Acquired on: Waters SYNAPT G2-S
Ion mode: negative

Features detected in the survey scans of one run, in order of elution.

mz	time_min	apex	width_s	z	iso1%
116.976	0.06	1.4e2	3	-	-
223.030	0.09	1.1e2	2	-	-
218.008	0.10	1.2e2	2	-	-
464.297	0.10	7.6e1	2	-	-
232.976	0.14	1.2e2	2	-	-
59.017	0.14	1.0e2	2	-	-
284.268	0.16	1.5e2	4	-	-
173.016	0.16	9.1e1	2	-	-
174.995	0.18	1.1e2	2	-	-
232.979	0.20	1.1e2	2	-	-
208.936	0.21	9.9e1	1	-	-
82.957	0.23	1.7e2	3	-	-
59.017	0.26	1.1e2	3	-	-
232.976	0.28	1.6e2	2	-	-
116.975	0.28	1.2e2	5	-	-
208.937	0.29	9.2e1	4	-	-
218.011	0.30	1.2e2	2	-	-
223.029	0.30	1.4e2	2	-	-
464.296	0.31	9.5e1	2	-	-
218.007	0.31	1.2e2	3	-	-
183.069	0.32	1.5e2	2	-	-
232.927	0.32	1.0e2	3	-	-
232.975	0.33	1.5e2	2	-	-
82.958	0.34	1.2e2	5	-	-
59.017	0.36	1.7e2	3	-	-
223.030	0.37	1.1e2	2	-	-
232.978	0.37	1.2e2	1	-	-
208.936	0.37	8.6e1	2	-	-
183.068	0.39	1.6e2	2	-	-
407.278	0.41	1.1e2	1	-	-
116.975	0.43	1.4e2	3	-	-
407.282	0.45	1.7e2	2	-	-
232.925	0.45	1.6e2	4	-	-
218.009	0.45	1.4e2	1	-	-
183.069	0.51	1.3e2	3	-	-
218.009	0.51	9.3e1	1	-	-
174.996	0.51	8.4e1	2	-	-
59.017	0.52	1.8e2	2	-	-
201.026	0.53	1.3e2	4	-	-
232.977	0.56	1.2e2	4	-	-
